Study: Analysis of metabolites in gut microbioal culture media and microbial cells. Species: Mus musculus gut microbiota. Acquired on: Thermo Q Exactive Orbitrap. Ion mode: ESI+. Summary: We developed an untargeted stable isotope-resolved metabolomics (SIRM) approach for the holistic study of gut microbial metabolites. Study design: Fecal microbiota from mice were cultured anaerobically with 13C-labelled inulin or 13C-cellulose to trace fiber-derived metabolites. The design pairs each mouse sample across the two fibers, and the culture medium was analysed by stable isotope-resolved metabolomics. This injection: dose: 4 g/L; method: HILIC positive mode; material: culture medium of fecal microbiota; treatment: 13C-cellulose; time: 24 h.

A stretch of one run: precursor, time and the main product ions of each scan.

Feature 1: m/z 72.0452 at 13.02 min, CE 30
medium (5-30%): 57.058 / 70.066 | large (>30%): 55.055

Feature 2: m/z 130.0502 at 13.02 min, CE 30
small (<5%): 60.045 | medium (5-30%): 72.045 | large (>30%): 72.081 / 114.092

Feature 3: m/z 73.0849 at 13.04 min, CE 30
medium (5-30%): 57.058 | large (>30%): 55.055 / 73.085

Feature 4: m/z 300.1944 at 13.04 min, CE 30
small (<5%): 53.023 / 58.066 / 72.082 / 89.108 / 214.090 | medium (5-30%): 213.099 | large (>30%): 212.095

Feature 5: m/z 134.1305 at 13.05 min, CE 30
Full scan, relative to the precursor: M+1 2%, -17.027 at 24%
small (<5%): 62.052 / 73.085 / 132.121 / 134.128 | medium (5-30%): 74.052 / 115.095 / 117.102 | large (>30%): 72.081 / 116.098

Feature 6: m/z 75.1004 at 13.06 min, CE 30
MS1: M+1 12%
large (>30%): 58.066 / 73.085 / 75.100

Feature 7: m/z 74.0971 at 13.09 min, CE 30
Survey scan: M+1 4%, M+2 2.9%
small (<5%): 55.055 | large (>30%): 72.082 / 74.097

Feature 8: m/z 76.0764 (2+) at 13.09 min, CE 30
medium (5-30%): 58.066 | large (>30%): 74.097

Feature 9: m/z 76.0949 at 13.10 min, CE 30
medium (5-30%): 58.066 / 76.095 | large (>30%): 74.097

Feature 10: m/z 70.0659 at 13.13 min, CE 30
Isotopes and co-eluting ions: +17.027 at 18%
small (<5%): 68.050 | large (>30%): 70.066

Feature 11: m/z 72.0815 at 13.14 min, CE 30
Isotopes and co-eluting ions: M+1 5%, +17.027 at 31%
small (<5%): 55.055 / 57.058 / 70.066 | large (>30%): 72.081

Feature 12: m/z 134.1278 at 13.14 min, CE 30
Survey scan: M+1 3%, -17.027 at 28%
small (<5%): 62.052 / 73.085 / 117.102 / 132.121 / 134.128 | medium (5-30%): 74.052 / 115.095 | large (>30%): 72.081 / 116.098

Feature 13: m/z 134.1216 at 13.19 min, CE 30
small (<5%): 62.052 / 73.048 / 73.085 / 86.097 / 132.121 | medium (5-30%): 74.052 / 115.095 / 117.101 | large (>30%): 72.081 / 116.098

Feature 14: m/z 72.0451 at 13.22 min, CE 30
medium (5-30%): 57.058 / 70.066 | large (>30%): 55.055

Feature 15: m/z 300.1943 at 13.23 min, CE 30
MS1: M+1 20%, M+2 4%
small (<5%): 72.081 / 89.108 / 214.091 | medium (5-30%): 213.098 | large (>30%): 212.095

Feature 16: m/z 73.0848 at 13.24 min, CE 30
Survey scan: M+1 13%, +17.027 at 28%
medium (5-30%): 57.058 | large (>30%): 55.055 / 73.085

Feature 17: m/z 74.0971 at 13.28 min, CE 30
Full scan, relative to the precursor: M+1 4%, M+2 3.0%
small (<5%): 55.055 | large (>30%): 72.081 / 74.097

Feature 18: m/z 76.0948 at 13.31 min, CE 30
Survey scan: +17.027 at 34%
medium (5-30%): 58.066 | large (>30%): 74.097 / 76.095

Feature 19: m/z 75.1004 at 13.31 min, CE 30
large (>30%): 58.066 / 73.085 / 75.100

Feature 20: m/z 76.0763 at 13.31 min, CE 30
medium (5-30%): 58.066 | large (>30%): 74.097

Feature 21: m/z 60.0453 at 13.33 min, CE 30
small (<5%): 53.003 | large (>30%): 58.066 / 60.045

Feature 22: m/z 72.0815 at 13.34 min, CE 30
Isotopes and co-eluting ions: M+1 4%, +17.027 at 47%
small (<5%): 55.055 / 57.058 / 70.066 | large (>30%): 72.081

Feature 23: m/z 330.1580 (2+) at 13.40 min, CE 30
medium (5-30%): 72.081 / 88.040 / 89.108 / 106.050 / 212.095 / 311.145 / 354.188 | large (>30%): 84.081 / 129.102 / 426.173

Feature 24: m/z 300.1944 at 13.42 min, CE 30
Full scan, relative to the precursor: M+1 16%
small (<5%): 72.081 / 89.108 / 214.091 | medium (5-30%): 213.099 | large (>30%): 212.095

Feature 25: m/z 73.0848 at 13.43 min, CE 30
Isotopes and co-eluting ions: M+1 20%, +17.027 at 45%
medium (5-30%): 57.058 | large (>30%): 55.055 / 73.085

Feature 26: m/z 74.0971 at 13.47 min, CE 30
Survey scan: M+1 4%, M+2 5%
small (<5%): 55.055 | large (>30%): 72.081 / 74.097

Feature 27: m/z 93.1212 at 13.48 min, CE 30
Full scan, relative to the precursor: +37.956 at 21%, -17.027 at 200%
small (<5%): 74.088 / 91.055 / 93.121 | medium (5-30%): 75.092 | large (>30%): 76.095

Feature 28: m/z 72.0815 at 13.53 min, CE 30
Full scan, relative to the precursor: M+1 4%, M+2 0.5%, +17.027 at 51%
small (<5%): 55.055 / 57.058 / 70.066 | large (>30%): 72.081

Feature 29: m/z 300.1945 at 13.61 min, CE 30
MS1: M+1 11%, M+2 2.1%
small (<5%): 72.081 / 89.108 / 214.091 | medium (5-30%): 213.099 | large (>30%): 212.095

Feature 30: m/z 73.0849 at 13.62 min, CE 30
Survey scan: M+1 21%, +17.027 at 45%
medium (5-30%): 57.058 | large (>30%): 55.055 / 73.085

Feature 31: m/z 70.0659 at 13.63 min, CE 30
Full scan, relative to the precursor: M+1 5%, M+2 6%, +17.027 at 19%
small (<5%): 53.003 | medium (5-30%): 68.050 | large (>30%): 70.066

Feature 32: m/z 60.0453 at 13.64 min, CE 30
small (<5%): 53.003 | medium (5-30%): 58.066 | large (>30%): 60.045

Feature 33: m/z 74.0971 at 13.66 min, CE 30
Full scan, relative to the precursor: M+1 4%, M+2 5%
small (<5%): 55.055 | large (>30%): 72.081 / 74.097

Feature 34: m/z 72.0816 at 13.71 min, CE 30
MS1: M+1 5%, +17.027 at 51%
small (<5%): 55.055 / 57.058 / 70.066 | large (>30%): 72.081

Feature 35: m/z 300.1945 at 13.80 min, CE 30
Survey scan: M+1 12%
small (<5%): 72.081 / 89.108 / 214.091 | medium (5-30%): 213.099 | large (>30%): 212.095

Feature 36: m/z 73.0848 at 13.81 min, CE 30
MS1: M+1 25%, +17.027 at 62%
medium (5-30%): 57.058 | large (>30%): 55.055 / 73.085

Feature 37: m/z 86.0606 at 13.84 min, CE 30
medium (5-30%): 84.081 | large (>30%): 68.050 / 69.071 / 86.061

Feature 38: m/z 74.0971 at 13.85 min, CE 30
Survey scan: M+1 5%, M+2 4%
small (<5%): 55.055 | large (>30%): 72.081 / 74.097

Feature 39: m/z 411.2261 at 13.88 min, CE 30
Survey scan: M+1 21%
small (<5%): 72.082 / 86.097 | medium (5-30%): 213.099 | large (>30%): 212.095

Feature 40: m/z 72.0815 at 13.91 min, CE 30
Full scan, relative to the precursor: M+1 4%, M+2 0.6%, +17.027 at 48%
small (<5%): 55.055 / 57.058 / 70.066 | large (>30%): 72.081

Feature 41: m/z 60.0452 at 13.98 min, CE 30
small (<5%): 53.003 | medium (5-30%): 58.066 | large (>30%): 60.045

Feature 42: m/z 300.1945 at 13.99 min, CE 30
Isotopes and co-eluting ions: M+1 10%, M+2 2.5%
small (<5%): 72.081 / 84.081 / 85.077 / 89.108 / 156.150 / 214.090 | medium (5-30%): 213.099 | large (>30%): 212.095

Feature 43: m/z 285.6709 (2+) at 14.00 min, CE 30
medium (5-30%): 70.066 | large (>30%): 84.045 / 84.081 / 129.066 / 129.102 / 203.150 / 268.177 / 277.158 / 285.671 / 331.245

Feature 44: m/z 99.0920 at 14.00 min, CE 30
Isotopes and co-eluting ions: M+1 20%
small (<5%): 57.034 / 58.030 / 72.045 | medium (5-30%): 55.055 / 58.066 / 72.081 / 82.066 / 83.086 | large (>30%): 56.050 / 99.092

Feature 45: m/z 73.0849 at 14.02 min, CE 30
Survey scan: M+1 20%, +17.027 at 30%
medium (5-30%): 57.058 | large (>30%): 55.055 / 73.085

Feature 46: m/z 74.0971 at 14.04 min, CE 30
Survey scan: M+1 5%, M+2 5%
small (<5%): 55.055 | large (>30%): 72.081 / 74.097

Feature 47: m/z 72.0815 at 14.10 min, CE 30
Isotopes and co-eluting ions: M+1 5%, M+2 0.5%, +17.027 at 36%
small (<5%): 55.055 / 57.058 / 70.066 | large (>30%): 72.081

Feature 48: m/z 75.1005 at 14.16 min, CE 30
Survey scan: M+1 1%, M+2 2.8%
medium (5-30%): 58.066 | large (>30%): 73.085 / 75.100

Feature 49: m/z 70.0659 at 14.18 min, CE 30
medium (5-30%): 68.050 | large (>30%): 70.066

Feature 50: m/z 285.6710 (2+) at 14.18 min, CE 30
medium (5-30%): 70.066 / 221.642 / 277.158 | large (>30%): 84.045 / 84.081 / 129.066 / 129.102 / 203.150 / 285.671 / 331.245

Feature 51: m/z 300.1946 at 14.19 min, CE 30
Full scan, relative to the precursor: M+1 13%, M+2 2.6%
small (<5%): 72.081 / 84.081 / 85.076 / 89.108 / 156.150 / 214.091 / 283.176 | medium (5-30%): 213.098 | large (>30%): 212.095

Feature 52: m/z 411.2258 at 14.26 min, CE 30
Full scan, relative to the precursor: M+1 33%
small (<5%): 72.081 / 89.108 / 214.090 | medium (5-30%): 213.099 | large (>30%): 212.095

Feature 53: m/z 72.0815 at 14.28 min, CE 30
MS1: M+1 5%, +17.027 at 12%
small (<5%): 55.055 | large (>30%): 72.081

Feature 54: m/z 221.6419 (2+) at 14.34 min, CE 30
medium (5-30%): 57.071 / 129.102 / 220.108 | large (>30%): 84.045 / 84.081 / 94.066 / 130.086 / 203.150 / 221.642 / 223.144

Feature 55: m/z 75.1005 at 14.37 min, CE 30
small (<5%): 58.066 | large (>30%): 73.085 / 75.100

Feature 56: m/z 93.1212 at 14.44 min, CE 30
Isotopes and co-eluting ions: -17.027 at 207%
small (<5%): 74.088 / 91.055 / 93.121 | medium (5-30%): 75.092 | large (>30%): 76.095

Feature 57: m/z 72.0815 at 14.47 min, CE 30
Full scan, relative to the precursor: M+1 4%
small (<5%): 55.055 | large (>30%): 72.081

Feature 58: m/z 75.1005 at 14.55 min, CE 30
small (<5%): 58.066 | medium (5-30%): 75.100 | large (>30%): 73.085

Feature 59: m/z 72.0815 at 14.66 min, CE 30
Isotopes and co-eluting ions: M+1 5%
small (<5%): 55.055 | large (>30%): 72.081

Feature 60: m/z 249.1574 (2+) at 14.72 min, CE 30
large (>30%): 72.082 / 84.045 / 84.081 / 89.108 / 217.642 / 226.647 / 240.644 / 249.157 / 351.239 / 369.249
